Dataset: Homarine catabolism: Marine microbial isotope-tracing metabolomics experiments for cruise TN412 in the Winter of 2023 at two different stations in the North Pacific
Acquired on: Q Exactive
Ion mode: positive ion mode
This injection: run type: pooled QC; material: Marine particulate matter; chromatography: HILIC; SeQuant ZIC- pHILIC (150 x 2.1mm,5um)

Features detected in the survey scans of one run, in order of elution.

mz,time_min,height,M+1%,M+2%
77.039,17.96,5.7e4,-,-
94.547,17.96,3.4e4,-,-
186.944,18.01,2.5e5,-,-
92.037,18.01,2.4e5,-,-
226.937,18.01,1.0e5,15,-
90.526,18.01,6.8e4,-,-
178.963,18.01,5.6e4,-,-
234.918,18.01,5.0e4,-,-
234.077,18.02,5.8e4,-,-
60.058,18.07,4.1e4,-,-
288.924,18.10,3.1e4,-,-
95.050,18.12,2.1e5,-,-
256.264,18.13,1.6e5,-,-
236.898,18.13,6.6e4,-,-
114.956,18.13,6.4e4,-,-
73.077,18.15,8.7e4,-,-
126.066,18.15,3.9e4,-,-
128.082,18.15,3.4e4,-,-
139.988,18.16,3.3e4,-,-
75.056,18.18,3.1e5,-,-
246.932,18.18,3.3e4,-,-
96.958,18.20,1.6e5,-,-
98.995,18.20,4.8e4,-,-
304.937,18.20,3.6e4,-,-
94.546,18.24,4.5e4,-,-
112.051,18.24,3.5e4,-,-
75.056,18.27,3.2e5,-,-
95.050,18.31,1.8e5,-,-
142.052,18.31,1.4e5,-,-
261.946,18.35,7.0e4,-,-
238.988,18.37,3.4e4,-,-
170.068,18.38,4.1e4,-,-
122.007,18.40,3.1e5,-,-
137.984,18.40,1.0e5,-,-
98.072,18.41,2.7e5,-,-
88.076,18.43,2.6e5,-,-
91.543,18.45,3.6e4,-,-
112.051,18.48,3.6e4,-,-
112.062,18.54,7.8e4,-,-
96.045,18.56,4.9e4,-,-
111.067,18.56,4.6e4,-,-
84.081,18.57,3.9e4,-,-
147.113,18.59,1.2e5,-,-
130.086,18.60,7.6e4,-,-
95.050,18.62,1.9e5,-,-
62.061,18.63,2.4e5,-,-
199.006,18.65,3.1e4,-,-
130.086,18.70,6.1e4,-,-
60.058,18.70,3.4e4,-,-
195.975,18.73,1.4e5,-,-
88.076,18.74,2.7e5,-,-
74.061,18.74,1.6e5,-,-
219.989,18.74,7.2e4,-,-
62.061,18.76,2.3e5,-,-
237.987,18.77,7.2e4,-,-
345.916,18.77,3.6e4,37,-
77.039,18.79,4.8e4,-,-
96.081,18.79,3.9e4,-,-
222.917,18.80,3.3e4,-,-
253.965,18.84,5.8e4,-,-
221.023,18.84,3.9e4,-,-
94.546,18.87,5.0e4,-,-
137.984,18.88,1.1e5,-,-
182.031,18.88,5.7e4,-,-
112.051,18.91,4.3e4,-,-
95.050,18.93,1.6e5,-,-
143.049,18.93,1.5e5,-,-
197.009,18.99,1.9e5,-,-
187.108,18.99,4.0e4,-,-
88.076,19.02,2.7e5,-,-
165.071,19.02,5.4e4,-,-
180.045,19.05,1.2e5,-,-
104.071,19.09,3.1e5,-,-
284.870,19.09,1.2e5,-,-
303.902,19.09,1.0e5,-,-
325.884,19.09,8.3e4,-,-
319.880,19.09,4.8e4,-,-
347.866,19.09,4.4e4,-,-
112.051,19.09,4.0e4,-,-
360.906,19.10,6.4e4,-,-
366.911,19.10,4.8e4,-,-
262.888,19.12,2.9e5,-,-
274.959,19.12,1.3e5,-,-
279.915,19.12,4.8e4,-,-
321.913,19.12,3.5e4,-,-
344.929,19.13,7.9e4,16,-
101.027,19.13,4.4e4,-,-
95.050,19.15,1.6e5,-,-
306.852,19.15,4.3e4,-,-
77.039,19.15,3.9e4,-,-
341.862,19.15,3.5e4,-,-
320.929,19.15,3.5e4,-,-
74.061,19.16,1.6e5,-,-
143.049,19.18,1.6e5,-,-
111.040,19.18,7.9e4,-,-
103.087,19.21,5.0e4,-,-
136.022,19.23,6.9e4,-,-
95.050,19.27,2.2e5,-,-
88.076,19.29,2.7e5,-,-
96.081,19.30,4.7e4,-,-
60.045,19.35,2.1e5,-,-
95.050,19.37,2.0e5,-,-
77.039,19.37,6.0e4,-,-
122.970,19.41,3.4e4,-,-
176.116,19.43,7.7e4,15,-
130.098,19.43,3.6e4,-,-
77.039,19.54,5.2e4,-,-
142.004,19.54,3.2e4,-,-
222.917,19.54,3.1e4,-,-
137.984,19.60,9.1e4,-,-
94.546,19.60,5.5e4,-,-
223.987,19.62,4.6e4,-,-
88.076,19.63,2.6e5,-,-
95.050,19.63,2.2e5,-,-
60.058,19.82,4.3e4,-,-
337.899,19.83,4.0e4,-,-
94.046,19.85,3.0e5,-,-
95.050,19.91,2.2e5,-,-
103.087,20.04,5.0e4,-,-
98.072,20.07,3.1e5,-,-
60.058,20.18,4.1e4,-,-
95.050,20.19,2.4e5,-,-
118.035,20.19,8.2e4,16,-
104.071,20.24,3.0e5,-,-
125.082,20.24,4.2e4,-,-
114.119,20.27,3.2e4,-,-
95.050,20.30,3.2e5,-,-
83.061,20.38,2.7e5,-,-
212.074,20.40,2.8e5,-,-
62.061,20.40,2.0e5,-,-
159.022,20.40,1.6e5,-,-
95.061,20.40,1.2e5,-,-
123.056,20.40,7.9e4,-,-
127.073,20.40,7.0e4,-,-
120.056,20.40,6.9e4,-,-
107.061,20.40,3.3e4,-,-
228.069,20.41,2.4e5,-,-
72.081,20.41,1.8e5,-,-
70.066,20.41,1.1e5,-,-
97.040,20.41,1.0e5,-,-
96.045,20.41,9.5e4,-,-
80.050,20.41,7.8e4,-,-
96.056,20.41,7.8e4,-,-
113.046,20.41,7.1e4,-,-
85.052,20.41,7.0e4,-,-
137.057,20.41,6.5e4,-,-
226.054,20.41,6.3e4,-,-
318.112,20.41,5.5e4,-,-
69.045,20.41,5.2e4,-,-
94.546,20.41,4.7e4,-,-
170.027,20.41,4.6e4,-,-
70.041,20.41,3.3e4,-,-
73.040,20.41,3.1e4,-,-
74.061,20.43,1.9e5,-,-
194.941,20.43,3.8e4,-,-
95.050,20.44,3.1e5,-,-
88.076,20.46,2.8e5,-,-
120.973,20.46,2.0e5,-,-
309.041,20.46,1.5e5,-,-
178.963,20.47,5.8e4,-,-
83.061,20.49,2.6e5,-,-
94.046,20.52,2.6e5,-,-
137.984,20.52,7.9e4,-,-
85.077,20.54,1.3e5,-,-
142.004,20.55,4.3e4,-,-
74.061,20.57,1.8e5,-,-
102.022,20.57,1.1e5,-,-
140.004,20.58,6.3e4,-,-
239.964,20.58,4.9e4,-,-
104.071,20.60,3.0e5,-,-
222.953,20.65,5.1e4,-,-
136.950,20.66,6.1e4,-,-
112.051,20.66,3.7e4,-,-
228.232,20.66,3.6e4,-,-
95.050,20.72,2.8e5,-,-
104.071,20.76,3.0e5,-,-
220.920,20.76,1.8e5,-,-
302.869,20.76,3.7e4,-,-
260.912,20.77,1.0e5,-,-
236.953,20.77,5.1e4,-,-
179.997,20.79,3.9e4,-,-
302.925,20.79,3.6e4,-,-
92.037,20.85,1.8e5,-,-
223.097,20.88,4.4e4,-,-
104.071,20.90,3.1e5,-,-
136.950,20.91,5.9e4,-,-
91.042,20.91,4.2e4,-,-
74.061,20.93,1.7e5,-,-
113.071,20.97,9.7e4,-,-
137.984,20.97,9.1e4,-,-
96.958,20.99,1.8e5,-,-
62.061,21.00,1.9e5,-,-
95.050,21.02,2.7e5,-,-
90.526,21.07,6.2e4,-,-
74.061,21.12,1.7e5,-,-
95.050,21.13,2.6e5,-,-
118.087,21.15,3.1e5,-,-
118.087,21.23,3.2e5,-,-
88.076,21.27,2.7e5,-,-
95.050,21.31,2.6e5,-,-
62.061,21.31,1.7e5,-,-
98.072,21.32,2.8e5,-,-
74.061,21.37,2.3e5,-,-
136.022,21.37,7.4e4,-,-
118.087,21.45,3.2e5,-,-
228.196,21.45,1.1e5,-,-
94.546,21.45,4.2e4,-,-
104.071,21.46,3.0e5,-,-
62.061,21.48,1.8e5,-,-
176.093,21.48,3.6e4,-,-
95.050,21.51,2.7e5,-,-
136.950,21.51,5.4e4,-,-
88.076,21.62,2.9e5,-,-
84.056,21.62,1.3e5,-,-
177.055,21.63,5.0e4,-,-
95.050,21.65,2.7e5,-,-
83.061,21.71,2.3e5,-,-
137.984,21.71,9.1e4,-,-
100.113,21.71,5.6e4,-,-
104.071,21.73,3.1e5,-,-
136.950,21.73,5.3e4,-,-
98.072,21.76,2.6e5,-,-
103.087,21.76,9.4e4,-,-
149.117,21.77,4.9e4,-,-
95.050,21.85,2.7e5,-,-
143.049,21.88,1.5e5,-,-
136.950,21.88,5.9e4,-,-
145.109,21.88,3.1e4,-,-
143.040,21.90,7.3e4,-,-
137.984,21.99,7.6e4,-,-
62.061,22.04,1.7e5,-,-
95.050,22.13,2.9e5,-,-
142.004,22.13,3.3e4,-,-
115.095,22.15,4.5e4,-,-
158.154,22.18,3.8e4,-,-
120.973,22.23,1.6e5,-,-
139.988,22.31,3.1e4,-,-
95.050,22.32,2.8e5,-,-
318.903,22.32,3.8e4,-,-
94.547,22.38,3.7e4,-,-
137.984,22.40,7.1e4,-,-
125.082,22.46,5.6e4,-,-
279.159,22.46,4.5e4,-,-
88.076,22.48,3.0e5,-,-
112.062,22.48,9.3e4,-,-
73.066,22.48,5.9e4,-,-
74.061,22.49,2.3e5,-,-
123.067,22.49,4.8e4,-,-
152.047,22.49,4.6e4,-,-
119.069,22.51,1.5e5,-,-
120.973,22.54,1.7e5,-,-
118.087,22.56,2.9e5,-,-
137.984,22.56,7.9e4,-,-
62.061,22.57,1.7e5,-,-
98.072,22.59,2.4e5,-,-
96.958,22.59,1.7e5,-,-
137.984,22.62,7.8e4,-,-
119.069,22.65,1.6e5,-,-
137.984,22.71,7.0e4,-,-
98.072,22.73,2.2e5,-,-
142.004,22.73,3.5e4,-,-
83.061,22.74,2.2e5,6,-
62.061,22.76,1.8e5,-,-
140.082,22.90,7.0e4,-,-
73.077,22.91,1.1e5,-,-
94.546,22.91,4.7e4,-,-
142.061,22.96,5.3e4,-,-
119.069,22.98,1.5e5,-,-
104.071,23.06,2.2e5,-,-
62.061,23.10,1.4e5,-,-
94.046,23.12,3.0e5,-,-
212.938,23.13,8.2e4,-,-
171.959,23.15,8.6e4,-,-
240.998,23.15,5.8e4,-,-
269.011,23.15,3.8e4,-,-
74.061,23.16,2.5e5,-,-
82.538,23.16,2.2e5,-,-
173.993,23.16,1.0e5,-,-
247.961,23.16,3.6e4,-,-
239.022,23.18,6.1e4,-,-
157.980,23.20,5.0e4,-,-
160.013,23.20,4.7e4,-,-
125.020,23.20,4.4e4,-,-
126.041,23.20,3.5e4,-,-
102.022,23.21,1.9e5,-,-
114.956,23.21,1.3e5,-,-
140.004,23.21,8.8e4,-,-
206.934,23.21,5.0e4,-,-
159.016,23.21,4.1e4,-,-
88.024,23.21,4.0e4,-,-
183.029,23.23,6.4e4,-,-
116.002,23.24,2.5e5,-,-
143.030,23.24,9.3e4,-,-
313.000,23.24,7.8e4,-,-
284.988,23.24,3.9e4,-,-
239.985,23.24,3.8e4,-,-
181.031,23.26,2.2e5,-,-
158.015,23.26,1.4e5,-,-
190.957,23.26,1.1e5,-,-
225.021,23.26,9.5e4,-,-
231.983,23.26,8.7e4,-,-
199.042,23.26,6.8e4,-,-
94.546,23.26,4.7e4,-,-
167.047,23.26,3.8e4,-,-
168.044,23.27,4.0e4,-,-
208.967,23.27,3.2e4,-,-
142.004,23.30,3.3e4,-,-
118.035,23.37,2.0e5,-,-
143.049,23.38,1.9e5,-,-
166.046,23.40,2.2e5,-,-
143.040,23.40,8.8e4,-,-
188.923,23.40,7.1e4,-,-
182.024,23.43,7.4e4,-,-
88.024,23.45,3.9e4,-,-
101.028,23.45,3.1e4,-,-
85.077,23.46,2.8e5,-,-
98.072,23.48,2.7e5,-,-
87.092,23.48,8.8e4,-,-
234.918,23.48,4.7e4,-,-
90.092,23.57,1.3e5,-,-
75.056,23.59,2.9e5,-,-
102.022,23.63,1.9e5,-,-
101.071,23.66,1.8e5,-,-
198.008,23.66,4.0e4,-,-
113.116,23.68,2.0e5,-,-
120.024,23.69,7.8e4,-,-
159.008,23.69,4.6e4,-,-
118.035,23.71,2.2e5,-,-
88.024,23.71,4.2e4,-,-
172.959,23.72,5.9e4,-,-
140.997,23.74,1.1e5,-,-
102.013,23.74,3.5e4,-,-
156.983,23.76,4.4e4,-,-
192.954,23.76,3.9e4,-,-
214.971,23.79,3.5e4,-,-
142.004,23.80,4.8e4,-,-
128.118,23.82,3.6e4,-,-
133.967,23.82,3.1e4,-,-
87.092,23.84,2.4e5,-,-
154.948,23.84,1.4e5,-,-
116.082,23.84,4.8e4,-,-
176.026,23.84,3.3e4,-,-
116.002,23.85,2.7e5,-,-
143.049,23.85,1.9e5,-,-
143.030,23.85,1.2e5,-,-
98.995,23.85,5.6e4,-,-
88.024,23.85,5.1e4,-,-
124.097,23.87,3.6e4,-,-
76.040,23.90,9.5e4,-,-
88.024,23.90,6.1e4,-,-
127.076,23.91,3.1e4,-,-
130.933,23.93,2.0e5,-,-
142.004,23.95,5.8e4,-,-
101.028,23.95,3.4e4,-,-
84.012,23.96,1.6e5,-,-
134.999,23.96,6.6e4,-,-
126.066,23.96,6.2e4,-,-
83.038,23.96,4.7e4,-,-
142.097,23.96,4.4e4,-,-
127.075,24.01,3.3e4,-,-
140.997,24.02,9.0e4,-,-
119.040,24.02,5.9e4,-,-
116.002,24.04,3.0e5,-,-
118.035,24.04,2.7e5,-,-
132.966,24.04,2.0e5,-,-
83.015,24.04,1.5e5,-,-
114.956,24.04,1.4e5,-,-
170.925,24.04,6.3e4,-,-
99.971,24.04,4.4e4,-,-
116.989,24.04,4.1e4,-,-
196.974,24.04,3.6e4,-,-
171.138,24.04,3.1e4,-,-
104.071,24.05,2.2e5,-,-
96.958,24.05,2.1e5,-,-
152.128,24.05,3.9e4,-,-
278.910,24.05,3.1e4,-,-
212.074,24.07,2.5e5,-,-
194.940,24.07,4.0e4,-,-
112.062,24.08,6.9e4,-,-
104.908,24.08,6.8e4,-,-
96.045,24.08,5.0e4,-,-
143.049,24.10,1.8e5,-,-
119.036,24.11,4.1e4,-,-
88.076,24.13,2.9e5,8,-
159.065,24.13,3.8e4,-,-
98.991,24.15,4.2e4,-,-
151.035,24.15,3.4e4,-,-
130.086,24.16,3.5e4,-,-
165.067,24.18,5.8e4,-,-
163.098,24.18,3.3e4,-,-
102.022,24.19,2.1e5,-,-
236.898,24.19,6.8e4,-,-
229.072,24.19,3.2e4,-,-
100.064,24.21,5.2e4,-,-
72.069,24.21,4.9e4,-,-
104.071,24.22,2.1e5,-,-
114.067,24.22,9.9e4,-,-
127.075,24.22,3.5e4,-,-
218.955,24.22,3.3e4,-,-
302.925,24.22,3.2e4,-,-
